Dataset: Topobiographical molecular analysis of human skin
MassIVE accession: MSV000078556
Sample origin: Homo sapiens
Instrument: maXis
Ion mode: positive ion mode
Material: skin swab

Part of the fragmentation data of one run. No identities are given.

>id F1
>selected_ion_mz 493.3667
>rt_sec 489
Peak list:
173.1530 : 1.00
185.1300 : 0.37
214.1545 : 0.28
231.1926 : 0.27
117.0907 : 0.27
449.3822 : 0.26
115.1128 : 0.21
233.1698 : 0.18
299.2951 : 0.17
239.1493 : 0.16
175.1288 : 0.15
491.3733 : 0.14
450.3930 : 0.14
369.2553 : 0.13
309.2263 : 0.12
371.2400 : 0.12
214.2038 : 0.11
291.2145 : 0.11
311.2434 : 0.11
491.2983 : 0.10
203.1843 : 0.10
210.1609 : 0.10

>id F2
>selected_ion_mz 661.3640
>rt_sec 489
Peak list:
661.3557 : 1.00
541.4086 : 0.11
582.4900 : 0.06
542.4076 : 0.04
239.0843 : 0.04
583.5010 : 0.04
538.4643 : 0.04
142.9382 : 0.04
584.5056 : 0.03
237.0688 : 0.02
265.0990 : 0.02
361.2711 : 0.02
195.0612 : 0.02
287.1411 : 0.02
581.3961 : 0.02
283.1147 : 0.02
557.4033 : 0.02
539.4608 : 0.01
229.1474 : 0.01
243.1157 : 0.01
543.4230 : 0.01
582.4014 : 0.01

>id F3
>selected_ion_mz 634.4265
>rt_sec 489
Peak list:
554.4603 : 1.00
555.4665 : 0.63
559.4227 : 0.54
537.4299 : 0.44
556.4644 : 0.20
327.2060 : 0.18
253.2162 : 0.13
538.4349 : 0.13
572.2715 : 0.10
235.1452 : 0.10
530.8485 : 0.09
560.0054 : 0.09
431.3668 : 0.08
554.5610 : 0.08
575.8871 : 0.08
539.4391 : 0.08
586.4199 : 0.08
587.4478 : 0.08
437.8991 : 0.08
512.4000 : 0.08
631.3026 : 0.07
632.5425 : 0.07

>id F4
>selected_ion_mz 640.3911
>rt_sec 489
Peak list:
559.4186 : 1.00
560.4200 : 0.31
515.3871 : 0.25
561.4247 : 0.24
516.3917 : 0.14
594.9233 : 0.07
517.3894 : 0.05
273.1825 : 0.04
240.2241 : 0.04
538.4684 : 0.04
141.1090 : 0.03
352.8273 : 0.03
502.8054 : 0.03
594.4253 : 0.03
596.9138 : 0.03
439.2648 : 0.03
518.3850 : 0.03
586.9130 : 0.03

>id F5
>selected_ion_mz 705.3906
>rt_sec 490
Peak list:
705.3823 : 1.00
585.4315 : 0.41
586.4379 : 0.14
582.4988 : 0.09
617.3233 : 0.09
703.5092 : 0.08
365.1322 : 0.07
579.3992 : 0.07
603.4310 : 0.07
366.1317 : 0.06
243.1139 : 0.06
254.1323 : 0.06
457.3440 : 0.05
605.4518 : 0.05
587.4396 : 0.05
541.3949 : 0.05
135.0839 : 0.05
199.0960 : 0.05
695.9893 : 0.04
173.1228 : 0.04
227.1287 : 0.04
368.8393 : 0.04

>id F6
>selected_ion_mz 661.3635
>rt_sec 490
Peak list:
661.3561 : 1.00
541.4073 : 0.15
542.4042 : 0.06
142.9384 : 0.06
582.4934 : 0.03
239.0853 : 0.03
243.1183 : 0.03
583.4946 : 0.02
543.4261 : 0.02
283.1081 : 0.02
557.4033 : 0.02
151.0310 : 0.02
237.0680 : 0.02
195.0572 : 0.02
538.4568 : 0.02
558.4010 : 0.02
453.3552 : 0.02
581.4717 : 0.01
317.2403 : 0.01
361.2782 : 0.01
265.0985 : 0.01
537.3787 : 0.01

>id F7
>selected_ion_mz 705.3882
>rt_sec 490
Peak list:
705.3834 : 1.00
585.4342 : 0.31
586.4413 : 0.12
365.1330 : 0.11
703.5087 : 0.10
142.9357 : 0.08
694.9960 : 0.07
239.0858 : 0.07
587.4357 : 0.06
618.3280 : 0.05
582.4877 : 0.05
604.4517 : 0.05
541.3981 : 0.04
251.1617 : 0.04
343.3354 : 0.04
601.4256 : 0.04
605.4517 : 0.04
158.1127 : 0.03
693.5233 : 0.03
351.7451 : 0.03
486.9543 : 0.03
540.3775 : 0.03

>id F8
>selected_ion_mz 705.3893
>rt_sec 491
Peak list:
705.3826 : 1.00
585.4311 : 0.13
239.0849 : 0.04
365.1325 : 0.04
586.4343 : 0.03
283.1142 : 0.02
309.1258 : 0.02
604.4470 : 0.02
587.4349 : 0.02
626.5156 : 0.02
582.4910 : 0.02
287.1402 : 0.02
142.9392 : 0.01
627.5258 : 0.01
605.4435 : 0.01
366.1381 : 0.01
601.4272 : 0.01
603.4315 : 0.01
405.2931 : 0.01
541.4074 : 0.01
625.4255 : 0.01
345.0539 : 0.01

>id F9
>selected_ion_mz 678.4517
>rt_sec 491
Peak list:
598.4844 : 1.00
599.4857 : 0.32
603.4417 : 0.24
337.1053 : 0.22
581.4517 : 0.18
365.1317 : 0.17
582.4811 : 0.13
133.0824 : 0.10
601.4940 : 0.10
600.4973 : 0.09
425.7565 : 0.09
338.1032 : 0.09
673.9744 : 0.07
177.1043 : 0.06
317.6987 : 0.06
341.1724 : 0.06
542.0421 : 0.06
161.1192 : 0.06
253.2833 : 0.06
372.2273 : 0.06
285.8456 : 0.06
363.7514 : 0.06

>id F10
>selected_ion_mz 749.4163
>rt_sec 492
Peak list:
749.4084 : 1.00
629.4600 : 0.29
173.1516 : 0.16
231.1968 : 0.13
630.4630 : 0.12
269.7211 : 0.12
743.0560 : 0.09
347.2729 : 0.08
117.0900 : 0.07
233.1723 : 0.07
289.2334 : 0.06
743.5566 : 0.06
175.1559 : 0.06
159.1417 : 0.06
648.4697 : 0.06
115.1120 : 0.06
626.5178 : 0.05
449.3302 : 0.05
309.1334 : 0.05
405.2908 : 0.05
405.3151 : 0.05
232.1946 : 0.04

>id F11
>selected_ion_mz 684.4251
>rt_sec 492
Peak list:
603.4418 : 1.00
604.4465 : 0.51
559.4163 : 0.40
560.4146 : 0.14
605.4530 : 0.11
682.0062 : 0.09
561.4207 : 0.06
397.7345 : 0.05
299.7313 : 0.05
117.0984 : 0.04
606.4601 : 0.04
274.1755 : 0.04
601.4875 : 0.04
603.1246 : 0.04
681.4984 : 0.04
243.1477 : 0.04
254.9314 : 0.04
318.2092 : 0.04
358.2816 : 0.04
386.3619 : 0.04
599.4988 : 0.04
600.3934 : 0.04

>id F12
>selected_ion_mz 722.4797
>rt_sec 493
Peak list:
642.5164 : 1.00
626.5176 : 0.50
643.5172 : 0.23
625.4817 : 0.17
647.4669 : 0.16
598.4847 : 0.12
661.3459 : 0.11
627.5226 : 0.10
644.5226 : 0.09
559.4120 : 0.09
603.4480 : 0.09
719.3074 : 0.09
181.0004 : 0.07
574.3892 : 0.07
366.1100 : 0.07
667.8115 : 0.07
265.9261 : 0.06
464.2058 : 0.06
640.5769 : 0.06
719.4898 : 0.06
265.1679 : 0.06
280.9590 : 0.06

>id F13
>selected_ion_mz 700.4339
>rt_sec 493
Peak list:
603.4441 : 1.00
604.4482 : 0.36
585.4306 : 0.30
619.4171 : 0.08
605.4528 : 0.06
620.4194 : 0.05
265.1037 : 0.05
575.3868 : 0.04
621.4252 : 0.04
233.0733 : 0.04
243.1198 : 0.04

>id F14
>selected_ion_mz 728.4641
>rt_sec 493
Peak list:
603.4424 : 1.00
647.4661 : 0.62
604.4449 : 0.33
648.4745 : 0.16
605.4489 : 0.09
627.5129 : 0.06
645.5266 : 0.05
644.5242 : 0.04
649.4711 : 0.04
626.5031 : 0.04
643.5073 : 0.04
271.0340 : 0.03
628.5228 : 0.03
243.1446 : 0.03
647.2413 : 0.03

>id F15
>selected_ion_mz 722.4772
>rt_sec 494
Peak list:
642.5124 : 1.00
643.5170 : 0.32
626.5172 : 0.30
647.4698 : 0.17
625.4908 : 0.11
644.5198 : 0.09
627.5195 : 0.09
133.0840 : 0.04
598.4899 : 0.03

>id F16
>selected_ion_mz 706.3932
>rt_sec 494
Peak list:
706.3862 : 1.00
585.4338 : 0.87
586.4351 : 0.26
239.0844 : 0.10
601.4258 : 0.09
541.4055 : 0.09
626.5209 : 0.09
587.4376 : 0.08
625.4879 : 0.08
309.1270 : 0.07
405.2928 : 0.07
142.9371 : 0.06
497.3917 : 0.06
221.0706 : 0.06
365.1368 : 0.06
195.0603 : 0.05
361.2625 : 0.05
265.1013 : 0.04
449.3207 : 0.04
287.1427 : 0.04
604.4454 : 0.04
151.0336 : 0.04

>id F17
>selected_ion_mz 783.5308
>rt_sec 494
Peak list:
686.5408 : 1.00
691.4962 : 0.76
687.5424 : 0.58
688.5538 : 0.12
692.4924 : 0.09
689.5330 : 0.08
101.0610 : 0.05
781.5557 : 0.04
218.1589 : 0.04
311.2941 : 0.04
647.4646 : 0.04
228.1943 : 0.04
685.2701 : 0.04
311.2155 : 0.04
505.4122 : 0.04
133.0863 : 0.03
256.1234 : 0.03
365.1409 : 0.03
585.4243 : 0.03
688.3555 : 0.03
117.0883 : 0.03
187.1505 : 0.03

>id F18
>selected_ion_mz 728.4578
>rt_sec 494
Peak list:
647.4685 : 1.00
603.4438 : 0.80
604.4456 : 0.37
648.4725 : 0.37
649.4703 : 0.15
605.4506 : 0.13
227.1983 : 0.07
369.1982 : 0.06
645.5032 : 0.05
627.5128 : 0.05
299.2946 : 0.04
626.5088 : 0.04
669.2516 : 0.04
537.0273 : 0.04
650.4661 : 0.04
219.0584 : 0.04
245.1672 : 0.04
628.5244 : 0.04
644.5086 : 0.04
159.1143 : 0.04
600.7301 : 0.04
173.1233 : 0.03

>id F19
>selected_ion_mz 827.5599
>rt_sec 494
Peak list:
730.5651 : 1.00
735.5202 : 0.83
731.5693 : 0.51
732.5711 : 0.19
736.5266 : 0.07
707.4736 : 0.06
181.0836 : 0.05
267.1825 : 0.05
464.3434 : 0.05
744.4938 : 0.05
664.4461 : 0.04
730.2032 : 0.04
730.3840 : 0.04
751.5244 : 0.04
311.2844 : 0.04
507.3181 : 0.04
529.2829 : 0.04
751.4039 : 0.04
661.3408 : 0.04
733.5646 : 0.04
811.4960 : 0.04
739.9709 : 0.03

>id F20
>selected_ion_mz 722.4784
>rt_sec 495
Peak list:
642.5143 : 1.00
643.5144 : 0.32
647.4714 : 0.17
625.4819 : 0.15
626.5154 : 0.15
644.5198 : 0.13
627.5195 : 0.09
133.0847 : 0.06
598.4905 : 0.05
164.0880 : 0.04
328.7398 : 0.04
628.5275 : 0.04
117.0883 : 0.04
101.0570 : 0.03
228.1673 : 0.03
299.7350 : 0.03
93.0690 : 0.03
177.1143 : 0.03
455.1483 : 0.03
714.4863 : 0.03

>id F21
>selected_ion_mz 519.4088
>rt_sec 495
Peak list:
510.8918 : 1.00
519.4049 : 0.82
511.3951 : 0.61
173.1523 : 0.40
513.3696 : 0.31
511.8923 : 0.29
243.1685 : 0.20
269.7152 : 0.19
513.8692 : 0.18
115.1099 : 0.18
298.7438 : 0.18
231.1943 : 0.16
251.1844 : 0.13
301.2188 : 0.13
302.2124 : 0.11
233.1751 : 0.11
512.3932 : 0.11
278.7342 : 0.09
516.3618 : 0.09
311.2882 : 0.08
386.3154 : 0.08
424.8138 : 0.08

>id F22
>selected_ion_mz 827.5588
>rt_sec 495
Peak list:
730.5682 : 1.00
735.5215 : 0.92
731.5698 : 0.60
513.3184 : 0.09
730.6669 : 0.09
732.5713 : 0.09
733.5952 : 0.09
736.5182 : 0.08
195.1379 : 0.08
227.0964 : 0.07
555.2212 : 0.07
733.5609 : 0.07
234.0762 : 0.07
707.4745 : 0.07
825.1199 : 0.07
197.0784 : 0.07
441.2379 : 0.07
692.0057 : 0.07
703.2010 : 0.07
453.3390 : 0.06
617.3975 : 0.06
628.4232 : 0.06

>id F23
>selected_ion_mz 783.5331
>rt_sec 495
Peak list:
686.5386 : 1.00
691.4959 : 0.76
687.5427 : 0.50
688.5518 : 0.25
692.5035 : 0.15
263.1551 : 0.09
707.4847 : 0.07
293.8984 : 0.06
337.0903 : 0.06
763.3410 : 0.06
130.0979 : 0.05
265.1488 : 0.05
274.7752 : 0.05
448.8714 : 0.05
671.5433 : 0.05
686.1500 : 0.05
117.0862 : 0.05
341.3122 : 0.05
365.1375 : 0.05
374.9160 : 0.05
509.3621 : 0.05
693.5023 : 0.05

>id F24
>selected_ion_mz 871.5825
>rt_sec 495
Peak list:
774.5871 : 1.00
779.5491 : 0.62
775.5936 : 0.51
776.5726 : 0.16
529.3607 : 0.09
388.7851 : 0.09
133.0800 : 0.08
377.2448 : 0.08
585.8585 : 0.08
868.0570 : 0.08
107.0822 : 0.07
244.1876 : 0.07
285.2411 : 0.07
774.4274 : 0.07
135.0769 : 0.07
253.2045 : 0.07
705.3960 : 0.07
744.5348 : 0.07
774.3721 : 0.07
780.5505 : 0.07
867.3659 : 0.07
867.6002 : 0.07

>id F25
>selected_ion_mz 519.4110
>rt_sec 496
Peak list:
510.8894 : 1.00
519.4044 : 0.62
511.3926 : 0.59
513.3678 : 0.40
173.1516 : 0.38
511.8940 : 0.31
115.1100 : 0.24
513.8737 : 0.24
298.7376 : 0.13
231.1934 : 0.12
269.7186 : 0.12
243.1746 : 0.09
512.3969 : 0.09
330.2349 : 0.09
117.0887 : 0.09
214.1526 : 0.08
251.1799 : 0.08
405.3185 : 0.08
301.2165 : 0.07
233.1718 : 0.06
328.2624 : 0.06
272.1949 : 0.06

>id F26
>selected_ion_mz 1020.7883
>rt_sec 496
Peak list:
1020.7756 : 1.00
173.1532 : 0.05
231.1941 : 0.04
289.2319 : 0.04
881.4691 : 0.03
115.1110 : 0.03
117.0911 : 0.03
232.1989 : 0.02
174.1554 : 0.02
1003.7593 : 0.02
347.2740 : 0.02
581.4342 : 0.02
291.2144 : 0.02
1017.4896 : 0.02
793.4296 : 0.01
794.4503 : 0.01
112.0451 : 0.01
908.3274 : 0.01
1005.7183 : 0.01
928.6057 : 0.01
837.4318 : 0.01
882.5037 : 0.01

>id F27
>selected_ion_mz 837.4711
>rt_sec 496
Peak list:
837.4619 : 1.00
717.5124 : 0.42
736.5294 : 0.18
718.5106 : 0.15
737.5279 : 0.11
735.5062 : 0.08
749.4106 : 0.08
835.6131 : 0.06
720.5131 : 0.05
758.5838 : 0.05
752.3970 : 0.05
750.4211 : 0.04
714.5583 : 0.04
738.5173 : 0.04
369.8934 : 0.04
301.0200 : 0.03
365.3115 : 0.03
494.3474 : 0.03
757.0090 : 0.03
835.9653 : 0.03
227.2011 : 0.03
233.1704 : 0.03

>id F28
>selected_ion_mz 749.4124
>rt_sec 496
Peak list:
749.4065 : 1.00
629.4587 : 0.28
173.1512 : 0.22
743.5672 : 0.09
743.0592 : 0.08
301.2142 : 0.07
630.4601 : 0.07
272.1963 : 0.07
648.4694 : 0.07
298.7256 : 0.07
214.1528 : 0.07
115.1105 : 0.06
231.1944 : 0.06
309.1300 : 0.06
649.4672 : 0.06
261.2039 : 0.06
347.2736 : 0.06
631.4506 : 0.05
405.3266 : 0.05
287.1411 : 0.04
175.1338 : 0.04
361.2606 : 0.04

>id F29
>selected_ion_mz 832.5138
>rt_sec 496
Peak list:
735.5215 : 1.00
736.5291 : 0.43
717.5131 : 0.13
737.5297 : 0.12
731.5654 : 0.07
749.4059 : 0.06
732.5546 : 0.06
750.4384 : 0.05
718.5165 : 0.05
438.3397 : 0.04
748.5104 : 0.04
815.4847 : 0.04
830.6050 : 0.04
830.6638 : 0.04
175.1295 : 0.03
275.1541 : 0.03
128.9483 : 0.03
337.0953 : 0.03
561.3981 : 0.03
606.9095 : 0.03
107.9624 : 0.03
117.0945 : 0.03

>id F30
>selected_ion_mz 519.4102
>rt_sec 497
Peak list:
510.8916 : 1.00
519.4047 : 0.56
511.3933 : 0.54
173.1527 : 0.38
513.3687 : 0.31
511.8962 : 0.26
513.8705 : 0.25
115.1103 : 0.20
269.7181 : 0.14
231.1930 : 0.13
298.7390 : 0.11
272.1928 : 0.07
233.1733 : 0.07
243.1740 : 0.07
512.3917 : 0.06
347.2751 : 0.06
214.1526 : 0.06
299.2405 : 0.06
356.7809 : 0.05
117.0898 : 0.05
270.2178 : 0.05
301.2150 : 0.05

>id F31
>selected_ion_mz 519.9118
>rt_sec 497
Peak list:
510.8914 : 1.00
511.3923 : 0.44
173.1528 : 0.31
513.3680 : 0.31
513.8710 : 0.28
231.1948 : 0.18
115.1107 : 0.17
117.0899 : 0.15
269.7192 : 0.14
514.3682 : 0.12
233.1722 : 0.12
511.8923 : 0.11
270.2182 : 0.11
214.1554 : 0.09
272.1954 : 0.08
298.7384 : 0.08
289.2372 : 0.08
512.3897 : 0.07
327.7587 : 0.07
243.1731 : 0.07
405.3197 : 0.06
301.2177 : 0.06

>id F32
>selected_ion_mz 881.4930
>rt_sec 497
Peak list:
881.4871 : 1.00
781.5568 : 0.28
779.5516 : 0.24
761.5417 : 0.20
780.5484 : 0.18
782.5557 : 0.18
762.5485 : 0.10
327.7527 : 0.09
123.9409 : 0.09
238.8823 : 0.09
626.4957 : 0.09
283.1128 : 0.08
793.4330 : 0.08
219.0996 : 0.08
603.5010 : 0.08
233.2192 : 0.08
443.2614 : 0.08
806.5336 : 0.08
795.4382 : 0.07
879.3927 : 0.06
283.2688 : 0.05
758.5964 : 0.05

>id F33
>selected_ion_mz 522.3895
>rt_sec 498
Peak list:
522.3829 : 1.00
510.8907 : 0.78
173.1531 : 0.71
511.3924 : 0.64
513.3689 : 0.62
513.8692 : 0.55
519.4048 : 0.55
519.9055 : 0.50
511.8956 : 0.26
231.1947 : 0.25
214.1544 : 0.24
520.4081 : 0.22
115.1104 : 0.22
514.3699 : 0.21
272.1956 : 0.19
117.0894 : 0.16
269.7174 : 0.15
243.1741 : 0.14
298.7393 : 0.14
301.2137 : 0.13
289.2354 : 0.12
233.1725 : 0.12

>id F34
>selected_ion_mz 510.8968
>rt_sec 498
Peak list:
173.1522 : 1.00
510.8908 : 0.78
231.1936 : 0.71
115.1103 : 0.62
269.7192 : 0.52
214.1522 : 0.49
117.0906 : 0.48
270.2178 : 0.43
289.2387 : 0.40
233.1735 : 0.38
347.2783 : 0.36
243.1752 : 0.33
298.7382 : 0.30
185.1311 : 0.28
272.1959 : 0.27
241.2000 : 0.25
174.1556 : 0.24
327.7622 : 0.22
232.1983 : 0.20
405.3204 : 0.17
234.1771 : 0.17
175.1310 : 0.16

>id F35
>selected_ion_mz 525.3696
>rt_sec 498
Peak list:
522.3851 : 1.00
522.8836 : 0.65
513.8688 : 0.63
521.8798 : 0.61
525.3633 : 0.45
514.3708 : 0.35
513.3655 : 0.28
523.3843 : 0.27
173.1521 : 0.26
243.1760 : 0.16
514.8654 : 0.16
117.0902 : 0.14
427.3008 : 0.13
214.1517 : 0.12
371.2411 : 0.12
331.2319 : 0.10
115.1097 : 0.09
505.3348 : 0.09
272.6969 : 0.09
185.1327 : 0.08
430.2918 : 0.07
301.7180 : 0.07

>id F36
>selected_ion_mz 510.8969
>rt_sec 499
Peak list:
510.8899 : 1.00
173.1523 : 0.91
231.1934 : 0.61
269.7194 : 0.56
115.1109 : 0.45
243.1754 : 0.39
117.0890 : 0.32
214.1540 : 0.29
289.2346 : 0.20
298.7366 : 0.19
272.1988 : 0.15
405.3194 : 0.14
241.1983 : 0.13
463.3608 : 0.13
233.1751 : 0.13
424.3289 : 0.12
485.8068 : 0.12
232.1945 : 0.11
290.2385 : 0.11
327.7589 : 0.11
291.2148 : 0.11
175.1291 : 0.11

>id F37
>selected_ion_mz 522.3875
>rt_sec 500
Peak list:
511.3920 : 1.00
522.3836 : 0.99
510.8920 : 0.82
513.3686 : 0.81
173.1518 : 0.78
519.4034 : 0.71
519.9042 : 0.66
513.8705 : 0.57
115.1100 : 0.47
231.1947 : 0.32
511.8961 : 0.31
214.1532 : 0.31
117.0901 : 0.30
243.1744 : 0.28
520.4053 : 0.26
233.1730 : 0.20
272.1960 : 0.19
289.2350 : 0.17
514.3678 : 0.16
269.7161 : 0.15
301.2179 : 0.15
347.2761 : 0.13

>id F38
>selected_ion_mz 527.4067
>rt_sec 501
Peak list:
524.3572 : 1.00
525.3620 : 0.41
524.8608 : 0.41
519.3884 : 0.36
525.8607 : 0.32
518.8873 : 0.25
521.3636 : 0.23
133.0864 : 0.16
521.8736 : 0.13
352.2109 : 0.12
331.0903 : 0.11
102.0687 : 0.10
404.3795 : 0.10
441.7929 : 0.10
522.3662 : 0.09
524.1991 : 0.09
384.2349 : 0.09
392.7484 : 0.09
103.0735 : 0.09
146.0903 : 0.08
177.1136 : 0.08
333.1809 : 0.08

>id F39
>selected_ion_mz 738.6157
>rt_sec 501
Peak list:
145.1208 : 1.00
289.2349 : 0.44
217.1797 : 0.23
722.5850 : 0.16
290.2399 : 0.14
231.1955 : 0.13
721.5931 : 0.11
215.1370 : 0.10
146.1223 : 0.10
649.5076 : 0.10
725.5717 : 0.09
233.1709 : 0.09
254.1289 : 0.09
117.0918 : 0.08
270.2262 : 0.08
362.9140 : 0.08
529.1042 : 0.08
642.5058 : 0.08
735.4807 : 0.08
173.1520 : 0.08
115.1143 : 0.07
174.1548 : 0.07

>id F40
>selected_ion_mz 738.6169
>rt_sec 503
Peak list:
145.1222 : 1.00
289.2364 : 0.54
217.1789 : 0.46
738.6124 : 0.22
361.2908 : 0.20
290.2379 : 0.19
722.5825 : 0.15
721.5854 : 0.15
115.1105 : 0.14
433.3470 : 0.14
173.1521 : 0.09
175.1339 : 0.07
737.0480 : 0.07
505.4014 : 0.07
146.1236 : 0.06
218.2028 : 0.06
649.5403 : 0.06
173.1122 : 0.06
261.1044 : 0.05
355.2249 : 0.05
434.3535 : 0.05
723.6052 : 0.05

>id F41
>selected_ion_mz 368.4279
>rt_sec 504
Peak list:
368.4241 : 1.00
366.1362 : 0.19
365.1360 : 0.07
244.1066 : 0.06
286.0809 : 0.05
107.9646 : 0.05

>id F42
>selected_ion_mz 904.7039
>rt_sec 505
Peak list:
904.6932 : 1.00
887.6698 : 0.11
217.1674 : 0.10
177.1111 : 0.10
265.1584 : 0.09
468.1339 : 0.09
455.7931 : 0.08
891.5862 : 0.08
201.0842 : 0.07
219.1201 : 0.07
485.2314 : 0.07
591.4296 : 0.07
593.4863 : 0.07
702.8634 : 0.07
805.7882 : 0.07
900.6849 : 0.05

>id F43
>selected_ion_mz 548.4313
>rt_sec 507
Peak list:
539.9126 : 1.00
548.4266 : 0.95
540.4122 : 0.69
542.3876 : 0.43
173.1527 : 0.25
542.8917 : 0.22
540.9114 : 0.21
231.1945 : 0.19
117.0900 : 0.15
269.7167 : 0.10
299.2406 : 0.10
214.1497 : 0.10
115.1106 : 0.09
233.1735 : 0.09
175.1313 : 0.09
270.2215 : 0.09
272.1943 : 0.07
298.7417 : 0.07
243.1692 : 0.07
387.2760 : 0.07
328.2640 : 0.07
463.3595 : 0.06

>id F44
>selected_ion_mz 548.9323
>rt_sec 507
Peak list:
539.9122 : 1.00
548.9264 : 0.89
540.4156 : 0.78
542.3881 : 0.33
173.1510 : 0.26
269.7184 : 0.26
115.1096 : 0.24
231.1948 : 0.23
542.8877 : 0.21
540.9160 : 0.19
543.3989 : 0.14
541.4110 : 0.13
356.7797 : 0.12
117.0911 : 0.11
233.1735 : 0.10
175.1297 : 0.10
298.7390 : 0.10
289.2342 : 0.09
214.1536 : 0.09
241.1980 : 0.08
347.2724 : 0.08
272.1954 : 0.07

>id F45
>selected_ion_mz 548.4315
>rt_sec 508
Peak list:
548.4254 : 1.00
539.9111 : 0.86
540.4125 : 0.60
173.1515 : 0.28
542.3886 : 0.22
231.1936 : 0.19
115.1100 : 0.19
540.9120 : 0.16
269.7166 : 0.16
542.8889 : 0.12
272.1961 : 0.10
298.7394 : 0.10
301.2192 : 0.09
327.7611 : 0.07
117.0900 : 0.07
543.3889 : 0.07
289.2341 : 0.06
243.1726 : 0.06
541.4152 : 0.06
214.1519 : 0.05
175.1318 : 0.05
233.1755 : 0.05

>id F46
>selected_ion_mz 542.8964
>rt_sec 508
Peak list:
173.1521 : 1.00
540.4142 : 0.64
539.9115 : 0.56
231.1935 : 0.37
269.7155 : 0.28
233.1731 : 0.27
115.1101 : 0.24
214.1535 : 0.18
272.7012 : 0.18
270.2187 : 0.18
243.1760 : 0.17
308.2400 : 0.17
117.0905 : 0.16
298.7425 : 0.16
309.2232 : 0.16
289.2332 : 0.14
347.2737 : 0.14
429.2743 : 0.14
485.3466 : 0.13
272.1966 : 0.12
301.2142 : 0.12
290.2347 : 0.12

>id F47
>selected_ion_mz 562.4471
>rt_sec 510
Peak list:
562.4433 : 1.00
559.8928 : 0.20
173.1525 : 0.19
553.9301 : 0.19
551.3784 : 0.14
542.8839 : 0.13
560.3836 : 0.13
550.8776 : 0.12
559.3972 : 0.11
550.3848 : 0.11
289.2395 : 0.10
243.1759 : 0.09
239.1837 : 0.08
309.7057 : 0.08
518.3307 : 0.08
559.5068 : 0.08
117.0915 : 0.07
150.0752 : 0.07
501.4377 : 0.07
310.3044 : 0.07
349.1362 : 0.07
540.4193 : 0.07

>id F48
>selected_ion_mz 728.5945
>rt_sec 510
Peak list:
728.5905 : 1.00
133.0861 : 0.14
711.5436 : 0.11
337.1021 : 0.11
712.5743 : 0.10
713.5650 : 0.08
297.3127 : 0.07
110.0987 : 0.07
553.8917 : 0.07
265.1650 : 0.07
177.1149 : 0.07
365.1339 : 0.07
725.5082 : 0.07
141.1137 : 0.06
265.9653 : 0.06
289.2307 : 0.06
491.4089 : 0.06
185.1352 : 0.06
253.0685 : 0.06
267.1761 : 0.06
364.9017 : 0.06
398.2505 : 0.06

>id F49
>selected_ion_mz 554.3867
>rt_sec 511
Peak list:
551.4064 : 1.00
550.9032 : 0.70
551.9058 : 0.59
554.3849 : 0.45
542.8929 : 0.41
552.4073 : 0.28
542.3915 : 0.18
543.3947 : 0.16
214.1555 : 0.15
173.1528 : 0.14
272.7002 : 0.10
115.1108 : 0.08
243.1746 : 0.08
231.1909 : 0.07
289.2346 : 0.07
301.2151 : 0.07
371.2389 : 0.06
301.7150 : 0.05
185.1331 : 0.05
331.2079 : 0.05
272.1886 : 0.04
445.2988 : 0.04

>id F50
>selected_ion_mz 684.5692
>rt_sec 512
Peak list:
684.5594 : 1.00
667.5360 : 0.19
668.5330 : 0.16
221.1349 : 0.11
513.3633 : 0.10
115.1089 : 0.08
224.1608 : 0.07
385.3682 : 0.07
221.2117 : 0.07
133.0829 : 0.07
369.7828 : 0.07
207.1255 : 0.07
233.1676 : 0.07
397.2551 : 0.07
669.5447 : 0.07
101.0550 : 0.06
283.1730 : 0.06
316.2052 : 0.06
341.3342 : 0.06
365.1348 : 0.06
394.3282 : 0.06
553.3722 : 0.06

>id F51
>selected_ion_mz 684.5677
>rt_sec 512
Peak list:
684.5620 : 1.00
667.5284 : 0.27
415.2537 : 0.11
341.3304 : 0.08
135.1047 : 0.08
392.7861 : 0.07
139.1462 : 0.07
117.0991 : 0.07
180.1111 : 0.07
133.0833 : 0.06
669.5519 : 0.06
221.1409 : 0.06
481.8610 : 0.06
513.0753 : 0.06
635.1497 : 0.06
233.1707 : 0.06
291.7245 : 0.06
327.2024 : 0.06
548.7659 : 0.06
596.6633 : 0.06
338.1042 : 0.05
355.2763 : 0.05

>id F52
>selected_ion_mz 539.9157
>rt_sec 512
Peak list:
539.9115 : 1.00
173.1523 : 0.92
231.1970 : 0.60
214.1526 : 0.49
115.1117 : 0.47
269.7171 : 0.47
117.0895 : 0.38
289.2341 : 0.27
272.1945 : 0.26
243.1721 : 0.22
347.2780 : 0.20
233.1772 : 0.20
405.3231 : 0.18
298.7400 : 0.18
406.3206 : 0.17
241.2008 : 0.15
482.3660 : 0.15
327.7542 : 0.13
232.1910 : 0.12
291.2168 : 0.12
175.1318 : 0.12
298.8775 : 0.12

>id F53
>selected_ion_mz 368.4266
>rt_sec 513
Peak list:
368.4235 : 1.00
366.1371 : 0.10
153.1253 : 0.02
338.8230 : 0.02
199.1690 : 0.02
177.0901 : 0.02
341.8636 : 0.02
225.0131 : 0.02
287.2696 : 0.02
365.1252 : 0.01

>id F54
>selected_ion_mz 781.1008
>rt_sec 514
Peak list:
781.0927 : 1.00
115.1104 : 0.15
117.0903 : 0.15
173.1536 : 0.13
777.9463 : 0.11
342.9010 : 0.10
382.2739 : 0.10
775.5515 : 0.10
116.1158 : 0.09
553.4006 : 0.09
762.5726 : 0.09
118.0930 : 0.08
698.8481 : 0.08
778.9048 : 0.08
768.4860 : 0.07
371.2353 : 0.07
617.1707 : 0.07
101.0930 : 0.06
175.1561 : 0.06
291.2130 : 0.06
315.3046 : 0.06
365.2969 : 0.06

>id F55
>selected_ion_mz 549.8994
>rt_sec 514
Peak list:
539.9112 : 1.00
540.4134 : 0.80
542.3911 : 0.40
173.1516 : 0.37
115.1116 : 0.35
233.1735 : 0.31
231.1943 : 0.30
542.8940 : 0.26
269.7188 : 0.23
540.9195 : 0.22
243.1752 : 0.19
117.0903 : 0.18
157.1243 : 0.17
541.4090 : 0.17
214.1538 : 0.16
547.4152 : 0.16
547.9197 : 0.15
270.7137 : 0.14
289.2378 : 0.14
549.9003 : 0.14
405.3372 : 0.14
347.2781 : 0.13

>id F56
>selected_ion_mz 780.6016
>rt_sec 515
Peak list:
780.5964 : 1.00
173.1529 : 0.19
772.5862 : 0.14
174.1656 : 0.12
115.1105 : 0.10
778.5835 : 0.09
778.6251 : 0.09
778.0621 : 0.07
185.1326 : 0.07
176.1338 : 0.07
231.1935 : 0.07
285.8091 : 0.07
354.8359 : 0.06
468.1088 : 0.06
709.7705 : 0.06
291.2143 : 0.06
777.5963 : 0.06
779.0639 : 0.06
214.1517 : 0.06
261.7125 : 0.06
328.2537 : 0.06
676.4983 : 0.06

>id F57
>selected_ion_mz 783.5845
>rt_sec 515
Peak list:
781.0953 : 1.00
780.5941 : 0.95
781.5986 : 0.70
115.1128 : 0.14
173.1539 : 0.13
117.0893 : 0.12
231.1936 : 0.11
233.1729 : 0.10
289.2355 : 0.10
499.2774 : 0.10
772.0852 : 0.09
780.5208 : 0.07
775.5599 : 0.07
371.2797 : 0.06
772.5941 : 0.06
779.5879 : 0.06
168.1084 : 0.06
270.7107 : 0.06
175.1310 : 0.06
268.8721 : 0.06
690.3861 : 0.06
774.3841 : 0.06

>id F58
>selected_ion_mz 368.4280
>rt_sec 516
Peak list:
368.4243 : 1.00
366.1378 : 0.17
129.9845 : 0.02
282.0433 : 0.02
365.1288 : 0.02
244.0974 : 0.02
258.8190 : 0.02
195.1184 : 0.02
300.0999 : 0.02
355.1013 : 0.02
148.9350 : 0.01
191.0188 : 0.01
324.3301 : 0.01
141.1111 : 0.01

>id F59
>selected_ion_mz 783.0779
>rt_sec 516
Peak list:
781.0967 : 1.00
780.5931 : 0.93
783.0693 : 0.55
173.1515 : 0.18
115.1126 : 0.13
117.0900 : 0.13
779.5809 : 0.11
231.1934 : 0.10
365.1314 : 0.09
233.1729 : 0.08
175.1306 : 0.08
480.3868 : 0.08
174.1558 : 0.08
234.1838 : 0.08
772.0888 : 0.07
774.1063 : 0.07
327.7574 : 0.07
298.7389 : 0.07
291.2234 : 0.06
337.0988 : 0.06
620.7413 : 0.06
445.3183 : 0.06

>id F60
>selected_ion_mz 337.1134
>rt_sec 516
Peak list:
335.1765 : 1.00
107.9663 : 0.93
335.2239 : 0.74

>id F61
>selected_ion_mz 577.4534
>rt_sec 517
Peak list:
568.9370 : 1.00
569.4372 : 0.29
117.0883 : 0.26
571.9044 : 0.21
115.1087 : 0.18
570.9301 : 0.18
233.1719 : 0.17
572.4054 : 0.16
299.2417 : 0.16
569.9388 : 0.16
241.1953 : 0.15
330.2387 : 0.15
231.1943 : 0.14
336.7614 : 0.14
356.7739 : 0.13
478.3360 : 0.13
575.3519 : 0.13
339.7305 : 0.12
430.8130 : 0.12
463.3638 : 0.12
173.1513 : 0.12
174.9401 : 0.12

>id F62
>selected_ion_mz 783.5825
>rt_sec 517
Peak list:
781.0943 : 1.00
780.5924 : 0.87
781.5978 : 0.52
173.1541 : 0.21
115.1105 : 0.17
117.0900 : 0.12
337.1044 : 0.09
175.1314 : 0.07
356.7701 : 0.07
407.3032 : 0.07
231.1952 : 0.06
780.9743 : 0.06
780.5040 : 0.06
233.1751 : 0.06
365.1382 : 0.06
366.7682 : 0.06
781.4022 : 0.06
269.7034 : 0.05
545.3657 : 0.05
781.2999 : 0.05
781.4905 : 0.05
487.3165 : 0.05

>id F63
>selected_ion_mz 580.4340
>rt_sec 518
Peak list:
577.9475 : 1.00
580.4278 : 0.99
577.4446 : 0.74
578.4528 : 0.56
569.4311 : 0.41
568.9323 : 0.32
571.9077 : 0.22
569.9354 : 0.21
571.4099 : 0.19
233.1687 : 0.17
173.1518 : 0.15
572.4105 : 0.15
269.7182 : 0.12
175.1281 : 0.10
570.4359 : 0.10
231.1956 : 0.09
115.1131 : 0.09
299.2438 : 0.09
327.7561 : 0.09
270.2198 : 0.08
117.0926 : 0.08
243.1851 : 0.07
